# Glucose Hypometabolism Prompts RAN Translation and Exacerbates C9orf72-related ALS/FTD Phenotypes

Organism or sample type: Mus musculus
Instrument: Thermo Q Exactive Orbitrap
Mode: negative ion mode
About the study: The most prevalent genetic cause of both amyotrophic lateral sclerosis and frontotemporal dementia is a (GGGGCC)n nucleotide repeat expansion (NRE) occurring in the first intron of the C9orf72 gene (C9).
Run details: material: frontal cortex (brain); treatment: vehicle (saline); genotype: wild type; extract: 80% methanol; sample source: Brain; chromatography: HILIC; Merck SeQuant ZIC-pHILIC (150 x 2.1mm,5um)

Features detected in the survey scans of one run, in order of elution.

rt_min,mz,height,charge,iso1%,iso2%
9.99,310.902,4.6e4,-,-,-
9.99,327.047,4.4e4,-,-,-
9.99,160.061,4.2e4,-,-,-
9.99,336.898,4.0e4,-,-,-
9.99,89.047,3.8e4,-,-,-
9.99,435.054,2.9e4,-,-,-
9.99,406.902,2.8e4,-,-,-
9.99,276.931,2.6e4,-,-,-
9.99,199.170,2.5e4,-,-,-
9.99,155.010,2.3e4,-,-,-
9.99,130.957,2.1e4,-,-,-
9.99,135.050,1.8e4,-,-,-
10.01,232.924,1.6e5,-,-,-
10.01,210.931,1.5e5,-,-,-
10.01,173.957,1.5e5,1,16,-
10.01,108.012,1.4e5,-,-,-
10.01,437.070,1.4e5,-,-,-
10.01,161.009,1.3e5,-,-,-
10.01,383.046,1.3e5,1,15,-
10.01,154.947,1.1e5,-,-,-
10.01,381.031,9.1e4,-,-,-
10.01,496.985,8.8e4,-,-,-
10.01,364.984,8.1e4,-,-,-
10.01,401.057,7.6e4,-,-,-
10.01,442.962,7.1e4,-,-,-
10.01,390.981,7.1e4,-,-,-
10.01,272.883,6.3e4,-,-,-
10.01,376.136,5.4e4,-,-,-
10.01,382.995,4.8e4,-,-,-
10.01,440.946,4.8e4,-,-,-
10.01,320.092,4.8e4,-,-,-
10.01,139.007,4.1e4,-,-,-
10.01,288.909,4.1e4,-,-,-
10.01,209.934,4.1e4,-,-,-
10.01,167.013,4.0e4,-,-,-
10.01,119.039,3.3e4,-,-,-
10.01,328.963,3.3e4,-,-,-
10.01,362.969,3.3e4,-,-,-
10.01,89.002,3.0e4,-,-,-
10.01,250.986,2.9e4,-,-,-
10.01,112.023,2.6e4,-,-,-
10.01,233.924,2.3e4,-,-,-
10.01,258.920,2.2e4,-,-,-
10.01,141.022,2.0e4,-,-,-
10.03,194.906,2.6e5,-,-,-
10.03,325.125,1.9e5,1,13,-
10.03,216.087,1.1e5,-,-,-
10.03,313.931,1.1e5,-,-,-
10.03,300.039,5.1e4,-,-,-
10.03,195.906,3.8e4,-,-,-
10.03,193.023,3.7e4,-,-,-
10.03,265.020,3.2e4,-,-,-
10.03,236.953,3.0e4,-,-,-
10.03,214.832,2.6e4,-,-,-
10.03,163.003,2.3e4,-,-,-
10.03,125.043,2.0e4,-,-,-
10.05,313.113,2.9e5,-,-,-
10.05,320.026,1.1e5,-,-,-
10.05,152.996,9.4e4,-,-,-
10.05,397.004,8.3e4,-,-,-
10.05,166.018,5.5e4,-,-,-
10.05,179.014,5.4e4,-,-,-
10.05,116.928,4.7e4,-,-,-
10.05,202.072,3.9e4,-,-,-
10.05,320.062,3.7e4,-,-,-
10.05,218.078,3.1e4,-,-,-
10.05,237.008,2.8e4,-,-,-
10.05,169.062,2.7e4,-,-,-
10.05,129.030,2.4e4,-,-,-
10.05,172.061,2.0e4,-,-,-
10.05,180.030,2.0e4,-,-,-
10.05,218.030,2.0e4,-,-,-
10.05,138.056,1.9e4,-,-,-
10.05,190.072,1.8e4,-,-,-
10.07,365.135,9.8e4,-,-,-
10.07,321.023,6.2e4,-,-,-
10.07,345.023,3.6e4,-,-,-
10.07,233.103,2.1e4,-,-,-
10.09,299.969,1.8e5,-,-,-
10.09,298.971,1.6e5,-,-,-
10.09,418.000,1.1e5,-,-,-
10.09,191.056,9.4e4,-,-,-
10.09,245.114,9.3e4,-,-,-
10.09,439.054,9.2e4,-,-,-
10.09,466.123,8.8e4,-,-,-
10.09,174.088,6.0e4,-,-,-
10.09,279.076,5.7e4,-,-,-
10.09,304.070,5.7e4,-,-,-
10.09,280.103,3.8e4,-,-,-
10.09,419.957,3.7e4,-,-,-
10.09,175.061,3.6e4,-,-,-
10.09,238.108,3.4e4,-,-,-
10.09,113.061,2.8e4,-,-,-
10.09,213.026,2.4e4,-,-,-
10.09,141.056,2.2e4,-,-,-
10.11,79.957,2.8e5,-,-,-
10.11,136.991,1.3e5,-,-,-
10.11,336.105,8.8e4,-,-,-
10.11,372.970,7.5e4,-,-,-
10.11,396.018,6.9e4,-,-,-
10.11,257.078,3.6e4,-,-,-
10.11,318.038,3.6e4,-,-,-
10.11,401.129,3.6e4,-,-,-
10.11,490.149,3.2e4,-,-,-
10.13,521.033,1.7e5,-,-,-
10.13,401.946,8.8e4,-,-,-
10.13,646.047,8.8e4,-,-,-
10.13,181.038,7.1e4,-,-,-
10.13,161.056,6.7e4,-,-,-
10.13,89.027,5.1e4,-,-,-
10.13,145.041,5.0e4,-,-,-
10.13,214.048,3.9e4,-,-,-
10.13,140.046,3.8e4,-,-,-
10.13,97.041,3.4e4,-,-,-
10.13,159.102,2.0e4,-,-,-
10.15,109.041,2.6e5,-,-,-
10.15,145.071,1.3e5,-,-,-
10.15,771.061,7.1e4,-,-,-
10.15,335.095,6.8e4,-,-,-
10.15,169.087,6.4e4,-,-,-
10.15,243.038,6.1e4,-,-,-
10.17,124.000,2.6e5,-,-,-
10.17,211.001,2.0e5,-,-,-
10.17,84.045,1.3e5,-,-,-
10.17,103.003,9.6e4,-,-,-
10.17,101.072,9.2e4,-,-,-
10.17,307.067,7.0e4,-,-,-
10.17,239.140,5.6e4,-,-,-
10.19,125.035,2.4e5,-,-,-
10.19,294.993,2.4e5,-,-,-
10.19,124.016,1.8e5,-,-,-
10.19,122.025,1.6e5,-,-,-
10.19,166.044,9.1e4,-,-,-
10.19,164.000,8.2e4,-,-,-
10.19,874.596,7.9e4,-,-,-
10.19,125.900,7.8e4,-,-,-
10.19,135.045,7.1e4,-,-,-
10.19,118.918,6.7e4,-,-,-
10.19,128.007,5.9e4,-,-,-
10.19,188.056,5.7e4,-,-,-
10.19,269.014,5.0e4,-,-,-
10.19,144.823,4.8e4,-,-,-
10.19,375.107,2.5e4,-,-,-
10.19,96.987,2.2e4,-,-,-
10.21,156.998,1.4e5,-,-,-
10.21,124.020,1.4e5,-,-,-
10.21,273.000,8.3e4,-,-,-
10.21,166.051,5.1e4,-,-,-
10.21,106.977,2.1e4,-,-,-
10.23,106.981,9.2e4,-,-,-
10.23,999.108,8.9e4,-,-,-
10.23,936.601,7.4e4,-,-,-
10.23,938.102,2.2e4,-,-,-
10.25,156.001,1.7e5,-,-,-
10.25,140.035,8.8e4,-,-,-
10.25,93.972,3.0e4,-,-,-
10.25,208.006,2.1e4,-,-,-
10.27,403.555,2.5e5,2,33,-
10.27,250.020,2.0e5,-,-,-
10.27,937.600,9.0e4,-,-,-
10.27,290.088,8.9e4,-,-,-
10.27,286.978,8.4e4,-,-,-
10.27,125.998,7.4e4,-,-,-
10.27,108.045,5.5e4,-,-,-
10.27,253.013,5.0e4,-,-,-
10.27,125.966,4.7e4,-,-,-
10.29,415.102,2.2e5,1,11,-
10.29,102.052,9.1e4,-,-,-
10.29,103.053,5.1e4,-,-,-
10.29,811.587,3.9e4,2,133,-
10.29,558.127,3.5e4,-,-,-
10.31,293.997,7.7e4,-,-,-
10.31,249.127,5.1e4,-,-,-
10.31,281.996,4.8e4,-,-,-
10.31,127.897,4.4e4,-,-,-
10.31,102.084,3.9e4,-,-,-
10.33,317.037,2.0e5,-,-,-
10.33,156.005,8.3e4,-,-,-
10.33,300.019,4.6e4,-,-,-
10.33,129.031,4.1e4,-,-,-
10.33,134.025,3.2e4,-,-,-
10.35,114.936,1.7e5,-,-,-
10.35,664.117,1.1e5,1,28,-
10.35,151.040,6.8e4,-,-,-
10.35,896.076,5.4e4,-,-,-
10.35,412.072,3.3e4,-,-,-
10.35,207.014,3.0e4,-,-,-
10.35,119.976,2.5e4,-,-,-
10.37,318.030,1.0e5,-,-,-
10.37,168.043,5.7e4,-,-,-
10.37,221.984,4.7e4,-,-,-
10.37,170.046,4.4e4,-,-,-
10.37,245.114,3.3e4,-,-,-
10.37,128.046,2.8e4,-,-,-
10.39,364.091,9.3e4,-,-,-
10.39,254.033,7.9e4,-,-,-
10.39,305.081,7.5e4,-,-,-
10.39,318.038,3.9e4,-,-,-
10.39,140.046,3.1e4,-,-,-
10.39,89.002,3.0e4,-,-,-
10.39,373.971,2.7e4,-,-,-
10.39,87.045,2.5e4,-,-,-
10.41,173.082,2.1e5,-,-,-
10.41,123.020,1.2e5,-,-,-
10.41,157.006,4.4e4,-,-,-
10.41,215.056,3.8e4,-,-,-
10.41,128.039,3.0e4,-,-,-
10.41,341.979,2.7e4,-,-,-
10.41,128.072,2.6e4,-,-,-
10.41,214.832,2.5e4,-,-,-
10.41,198.954,2.2e4,-,-,-
10.41,400.949,2.2e4,-,-,-
10.41,220.082,2.2e4,-,-,-
10.43,314.018,1.9e5,-,-,-
10.43,147.946,5.7e4,-,-,-
10.43,166.029,5.2e4,-,-,-
10.43,143.046,4.5e4,-,-,-
10.43,500.125,4.3e4,-,-,-
10.43,207.030,4.3e4,-,-,-
10.43,490.049,4.1e4,-,-,-
10.43,158.910,4.1e4,-,-,-
10.43,128.040,4.0e4,-,-,-
10.43,697.093,3.7e4,-,-,-
10.43,122.976,3.5e4,-,-,-
10.43,419.956,3.1e4,-,-,-
10.43,127.076,2.7e4,-,-,-
10.43,338.092,2.5e4,-,-,-
10.43,126.056,2.3e4,-,-,-
10.45,263.070,1.3e5,-,-,-
10.45,264.108,8.5e4,-,-,-
10.45,912.129,3.7e4,-,-,-
10.45,467.126,3.6e4,-,-,-
10.45,543.014,2.8e4,-,-,-
10.45,196.028,2.5e4,-,-,-
10.45,135.050,2.3e4,-,-,-
10.45,316.015,2.0e4,-,-,-
10.47,113.036,2.5e5,-,-,-
10.47,346.092,1.9e5,-,-,-
10.47,116.934,7.7e4,-,-,-
10.47,116.046,6.4e4,-,-,-
10.47,418.000,4.2e4,-,-,-
10.47,128.030,3.5e4,-,-,-
10.47,122.033,3.4e4,-,-,-
10.47,149.944,3.0e4,-,-,-
10.47,142.014,2.8e4,-,-,-
10.47,233.103,2.5e4,-,-,-
10.47,161.035,2.1e4,-,-,-
10.49,540.053,2.7e5,1,17,-
10.49,787.115,1.5e5,1,32,-
10.49,315.050,1.2e5,-,-,-
10.49,305.062,1.0e5,-,-,-
10.49,133.014,7.7e4,-,-,-
10.49,432.129,6.7e4,-,-,-
10.49,240.051,4.9e4,-,-,-
10.49,73.570,4.7e4,-,-,-
10.49,378.097,4.4e4,-,-,-
10.49,281.099,4.4e4,-,-,-
10.49,300.039,4.2e4,-,-,-
10.49,127.006,4.0e4,-,-,-
10.49,140.986,3.2e4,-,-,-
10.49,256.019,3.0e4,-,-,-
10.49,180.066,2.3e4,-,-,-
10.49,238.108,2.2e4,-,-,-
10.51,298.971,2.6e5,1,21,9
10.51,299.969,2.4e5,-,-,-
10.51,319.026,1.9e5,-,-,-
10.51,466.123,1.8e5,-,-,-
10.51,305.011,1.6e5,-,-,-
10.51,323.073,1.6e5,-,-,-
10.51,253.031,7.2e4,-,-,-
10.51,154.947,5.5e4,-,-,-
10.51,314.055,4.9e4,-,-,-
10.51,95.025,4.6e4,-,-,-
10.51,809.097,4.1e4,-,-,-
10.51,431.090,3.8e4,-,-,-
10.51,304.070,3.5e4,-,-,-
10.51,453.927,3.3e4,-,-,-
10.51,321.082,3.1e4,-,-,-
10.51,237.950,3.1e4,-,-,-
10.51,362.969,3.1e4,-,-,-
10.51,236.953,3.1e4,-,-,-
10.51,226.096,3.0e4,-,-,-
10.51,250.986,2.8e4,-,-,-
10.51,744.105,2.8e4,-,-,-
10.51,132.982,2.1e4,-,-,-
10.53,184.061,9.5e4,-,-,-
10.53,140.071,9.0e4,-,-,-
10.53,313.931,8.4e4,-,-,-
10.53,187.061,7.8e4,-,-,-
10.53,173.957,7.6e4,-,-,-
10.53,174.954,6.0e4,-,-,-
10.53,88.988,5.4e4,-,-,-
10.53,247.990,3.7e4,-,-,-
10.53,327.056,3.3e4,-,-,-
10.53,229.071,3.2e4,-,-,-
10.53,242.034,3.2e4,-,-,-
10.53,152.002,3.0e4,-,-,-
10.53,155.071,2.9e4,-,-,-
10.53,195.905,2.8e4,-,-,-
10.53,199.170,2.7e4,-,-,-
10.53,266.051,2.5e4,-,-,-
10.53,357.939,2.5e4,-,-,-
10.53,404.104,2.5e4,-,-,-
10.53,159.102,2.3e4,-,-,-
10.53,130.998,2.1e4,-,-,-
10.53,215.092,1.8e4,-,-,-
10.55,194.906,1.5e5,-,-,-
10.55,256.049,1.3e5,-,-,-
10.55,201.077,7.3e4,-,-,-
10.55,371.083,6.1e4,-,-,-
10.55,401.130,5.9e4,-,-,-
10.55,120.012,5.3e4,-,-,-
10.55,283.030,4.2e4,-,-,-
10.55,248.041,3.4e4,-,-,-
10.55,376.101,3.2e4,-,-,-
10.55,119.039,3.1e4,-,-,-
10.55,80.965,2.7e4,-,-,-
10.55,139.999,2.6e4,-,-,-
10.55,353.072,2.6e4,-,-,-
10.55,523.154,2.6e4,-,-,-
10.55,191.028,2.4e4,-,-,-
10.55,450.948,1.9e4,-,-,-
10.57,339.063,2.5e5,-,-,-
10.57,231.098,1.6e5,-,-,-
10.57,255.018,1.1e5,-,-,-
10.57,110.976,8.7e4,-,-,-
10.57,377.002,8.4e4,-,-,-
10.57,365.035,5.7e4,-,-,-
10.57,176.056,5.3e4,-,-,-
10.57,174.992,4.8e4,-,-,-
10.57,361.007,4.7e4,-,-,-
10.57,877.157,4.2e4,-,-,-
10.57,161.057,3.4e4,-,-,-
10.57,347.025,3.0e4,-,-,-
10.57,417.126,3.0e4,-,-,-
10.57,363.020,2.8e4,-,-,-
10.57,307.102,2.8e4,-,-,-
10.57,399.064,2.7e4,-,-,-
10.57,281.015,2.7e4,-,-,-
10.57,191.010,2.5e4,-,-,-
10.57,406.902,2.2e4,-,-,-
10.59,232.979,2.2e5,-,-,-
10.59,440.155,1.4e5,-,-,-
10.59,361.045,1.2e5,-,-,-
10.59,321.130,9.6e4,-,-,-
10.59,395.012,4.6e4,-,-,-
10.59,272.883,4.5e4,-,-,-
10.59,320.062,3.7e4,-,-,-
10.59,215.046,3.5e4,-,-,-
10.59,265.020,3.2e4,-,-,-
10.59,321.046,2.8e4,-,-,-
10.59,116.928,2.8e4,-,-,-
10.59,376.005,2.6e4,-,-,-
10.59,148.061,2.6e4,-,-,-
10.59,189.040,2.3e4,-,-,-
10.59,170.082,2.2e4,-,-,-
10.61,99.006,2.4e5,-,-,-
10.61,296.052,1.6e5,-,-,-
10.61,429.104,1.4e5,-,-,-
10.61,364.984,1.1e5,-,-,-
10.61,556.164,1.0e5,-,-,-
10.61,387.078,8.6e4,-,-,-
10.61,465.990,8.1e4,-,-,-
10.61,451.086,7.6e4,-,-,-
10.61,234.033,5.1e4,-,-,-
10.61,356.103,4.3e4,-,-,-
10.61,86.025,3.5e4,-,-,-
10.61,211.001,3.0e4,-,-,-
10.61,168.066,2.4e4,-,-,-
10.63,125.900,9.4e4,-,-,-
10.63,295.078,7.5e4,-,-,-
10.63,278.999,6.8e4,-,-,-
10.63,355.977,5.8e4,-,-,-
10.63,369.016,5.0e4,-,-,-
10.63,440.946,4.6e4,-,-,-
10.63,357.067,4.1e4,-,-,-
10.63,163.040,3.9e4,-,-,-
10.63,190.051,3.5e4,-,-,-
10.63,446.993,2.6e4,-,-,-
10.65,186.038,5.9e4,-,-,-
10.65,182.013,5.5e4,-,-,-
10.65,318.022,3.8e4,-,-,-
10.65,100.040,3.3e4,-,-,-
10.67,454.170,1.2e5,-,-,-
10.67,341.108,9.0e4,-,-,-
10.67,106.039,6.5e4,-,-,-
10.67,158.910,3.3e4,-,-,-
10.67,257.054,3.2e4,-,-,-
10.67,115.015,3.0e4,-,-,-
10.67,113.061,2.8e4,-,-,-
10.67,139.051,2.6e4,-,-,-
10.69,288.909,2.6e5,-,-,-
10.69,232.924,1.7e5,-,-,-
10.69,272.007,1.2e5,-,-,-
10.69,287.911,1.0e5,-,-,-
10.69,161.994,8.6e4,-,-,-
10.69,442.962,7.3e4,-,-,-
10.69,279.997,6.2e4,-,-,-
10.69,364.889,4.2e4,-,-,-
10.69,104.007,4.2e4,-,-,-
